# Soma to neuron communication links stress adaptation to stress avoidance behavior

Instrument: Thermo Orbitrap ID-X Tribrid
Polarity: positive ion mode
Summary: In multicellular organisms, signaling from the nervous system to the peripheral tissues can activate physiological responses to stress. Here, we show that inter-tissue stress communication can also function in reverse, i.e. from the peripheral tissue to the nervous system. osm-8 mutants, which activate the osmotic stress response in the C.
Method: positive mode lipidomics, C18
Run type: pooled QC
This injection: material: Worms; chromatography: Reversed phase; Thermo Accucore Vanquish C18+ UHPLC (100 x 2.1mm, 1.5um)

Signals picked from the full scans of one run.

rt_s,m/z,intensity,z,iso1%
1086,734.6293,9.5e5,1,53
1086,622.6134,6.6e5,-,-
1086,697.6816,6.1e5,-,-
1086,666.6031,3.5e5,1,46
1086,711.5534,3.0e5,-,-
1087,568.5664,3.1e5,1,42
1087,744.6129,3.1e5,-,-
1089,749.5476,1.5e6,1,56
1089,727.5659,1.1e6,1,59
1089,785.6189,8.8e5,-,-
1089,756.6134,8.4e5,1,71
1089,770.6084,4.5e5,1,57
1089,645.5430,4.3e5,1,49
1089,814.6709,3.0e5,1,64
1089,668.6190,2.2e5,-,-
1089,551.5762,1.9e5,-,-
1090,798.7180,1.5e6,1,56
1090,684.6498,1.4e6,-,-
1090,632.5952,4.1e5,1,43
1090,697.7180,3.1e5,-,-
1092,600.5560,1.3e6,1,46
1092,842.7076,8.9e5,1,54
1092,696.6143,8.1e5,1,50
1092,695.6014,4.6e5,-,-
1092,830.7185,3.0e5,-,-
1092,673.5377,3.0e5,-,-
1092,738.6607,2.9e5,-,-
1092,824.6139,2.7e5,-,-
1093,753.4278,6.6e5,-,-
1093,448.2905,6.2e5,1,27
1093,404.2643,6.1e5,-,-
1093,388.2694,4.9e5,1,24
1093,450.3060,3.8e5,-,-
1093,392.2644,3.7e5,1,26
1093,402.2848,3.6e5,-,-
1093,444.2955,3.0e5,-,-
1093,520.3478,2.8e5,-,-
1093,390.2850,2.6e5,-,-
1093,504.3529,2.5e5,-,-
1093,640.6233,2.5e5,-,-
1093,416.3006,2.5e5,-,-
1093,316.2119,2.5e5,-,-
1093,372.2380,2.2e5,-,-
1093,488.3218,2.0e5,-,-
1093,476.2853,2.0e5,-,-
1093,504.3167,2.0e5,-,-
1093,518.3322,1.9e5,-,-
1093,332.2432,1.9e5,-,-
1093,362.2538,1.9e5,-,-
1093,394.2435,1.5e5,-,-
1093,548.3794,1.5e5,-,-
1093,394.2798,1.5e5,-,-
1095,432.2954,5.4e5,-,-
1095,462.3061,4.8e5,-,-
1095,714.6240,4.6e5,1,54
1095,380.2279,4.4e5,-,-
1095,418.2798,4.2e5,1,22
1095,360.2381,3.3e5,-,-
1095,506.3323,2.9e5,1,45
1095,474.3424,2.8e5,-,-
1095,474.3061,2.5e5,-,-
1095,402.2486,2.5e5,-,-
1095,344.2432,2.4e5,-,-
1095,478.3010,2.4e5,-,-
1095,430.2799,2.2e5,-,-
1095,458.3112,2.1e5,-,-
1095,400.2693,2.1e5,-,-
1095,372.2745,2.0e5,-,-
1095,522.3273,2.0e5,-,-
1095,428.3006,2.0e5,-,-
1095,410.2747,1.6e5,-,-
1095,506.2958,1.6e5,-,-
1095,480.3166,1.6e5,-,-
1096,753.7439,1.6e6,1,63
1096,859.7257,1.3e6,1,61
1096,709.7180,1.1e6,-,-
1096,604.6024,1.1e6,1,51
1096,1326.2225,7.2e5,-,-
1096,364.2330,5.4e5,1,18
1096,352.2330,4.0e5,-,-
1096,817.7156,3.5e5,1,60
1096,644.5949,2.7e5,-,-
1096,422.2748,2.5e5,-,-
1096,378.2486,2.3e5,-,-
1096,450.2697,1.9e5,-,-
1096,832.6786,1.9e5,-,-
1096,540.5351,1.7e5,-,-
1096,350.2535,1.7e5,-,-
1096,466.2646,1.6e5,-,-
1096,520.3115,1.6e5,-,-
1098,725.6652,1.4e6,1,53
1098,742.6924,8.6e5,1,61
1098,710.6766,8.4e5,1,54
1098,420.2592,4.9e5,-,-
1098,408.2592,4.3e5,1,21
1098,732.6135,4.1e5,1,42
1098,438.2697,2.2e5,-,-
1098,679.5874,2.1e5,-,-
1098,404.2279,1.8e5,-,-
1100,770.7234,1.7e6,1,59
1100,809.4837,1.6e6,1,49
1100,740.6761,1.5e6,1,51
1100,768.7072,1.5e6,1,44
1100,812.7702,5.0e5,1,56
1100,783.7183,4.0e5,1,59
1100,747.6481,3.0e5,-,-
1100,697.5977,2.6e5,-,-
1100,760.6446,2.3e5,-,-
1100,742.6571,2.1e5,1,60
1100,719.5795,1.7e5,-,-
1100,482.2960,1.5e5,-,-
1101,607.5660,6.2e5,-,-
1103,748.6452,1.4e6,1,50
1103,829.7156,9.6e5,1,56
1103,624.5927,5.0e5,-,-
1103,706.6318,3.6e5,-,-
1103,725.5690,3.4e5,-,-
1103,864.6895,3.1e5,1,65
1103,790.6916,2.5e5,-,-
1103,761.6422,2.5e5,-,-
1106,828.6479,3.0e5,1,59
1107,874.7324,4.0e5,1,58
1107,744.6136,2.7e5,-,-
1109,682.5979,1.5e6,1,45
1109,710.6294,7.3e5,1,45
1109,567.5711,2.8e5,-,-
1109,656.5825,2.8e5,-,-
1109,687.5533,2.2e5,-,-
1110,666.6032,3.0e5,1,65
1112,624.5926,4.2e5,-,-
1112,684.6290,3.6e5,-,-
1112,891.7516,2.6e5,1,52
1112,330.2275,1.6e5,-,-
1113,648.6290,1.7e6,1,51
1113,720.6137,1.0e6,1,47
1113,688.6213,7.1e5,-,-
1113,746.6294,6.6e5,1,55
1113,878.6633,3.1e5,-,-
1113,712.6602,1.8e5,-,-
1115,636.6290,1.6e6,1,47
1115,699.5533,8.8e5,1,45
1115,764.6761,8.0e5,1,59
1115,711.6973,4.2e5,-,-
1115,778.6917,3.5e5,-,-
1115,812.6552,3.2e5,1,76
1115,735.6250,3.1e5,-,-
1115,758.6293,2.7e5,1,66
1115,840.6865,2.3e5,1,63
1115,774.6603,2.0e5,1,68
1115,650.6086,2.0e5,-,-
1115,858.6945,1.9e5,1,55
1116,826.7494,7.4e5,-,-
1116,797.6974,4.3e5,-,-
1116,878.7440,1.5e5,-,-
1118,698.6656,1.1e6,1,49
1118,856.7235,6.1e5,1,58
1119,624.6289,1.4e6,1,43
1119,1196.8252,2.0e5,-,-
1119,934.7253,1.5e5,-,-
1121,654.6396,7.2e5,1,54
1121,843.7309,3.8e5,1,54
1122,872.6761,7.4e5,1,54
1124,618.6181,1.6e6,1,44
1124,688.6212,1.5e6,1,51
1124,658.6109,1.1e6,1,44
1124,723.7336,9.9e5,1,55
1124,711.6973,7.2e5,1,56
1124,753.7441,5.6e5,-,-
1124,737.7492,4.2e5,-,-
1124,694.6820,3.8e5,-,-
1124,724.6934,2.3e5,-,-
1124,831.7312,2.3e5,1,40
1125,936.7073,5.8e5,1,75
1125,621.5817,3.8e5,-,-
1125,414.2696,1.8e5,-,-
1127,670.5981,6.1e5,1,47
1127,756.6710,5.2e5,-,-
1127,816.6476,4.4e5,1,53
1127,784.7025,4.3e5,-,-
1127,784.6450,2.9e5,1,65
1129,734.6293,1.5e6,1,52
1129,1030.7835,7.3e5,1,54
1129,749.6398,4.9e5,1,45
1129,720.6472,3.9e5,-,-
1130,682.5980,9.8e5,1,44
1130,713.5690,8.5e5,1,45
1130,778.6919,6.8e5,1,70
1130,1004.7679,3.9e5,1,53
1130,792.7074,2.8e5,1,51
1132,726.6758,1.6e6,1,60
1132,768.7227,8.3e5,1,47
1132,739.6713,5.4e5,1,46
1132,860.6760,4.2e5,1,69
1132,889.7524,1.8e5,-,-
1132,681.6190,1.8e5,-,-
1133,581.5504,1.7e6,1,44
1133,668.6554,1.1e6,1,42
1133,603.5323,6.3e5,-,-
1133,624.5926,2.9e5,-,-
1133,683.6743,1.7e5,-,-
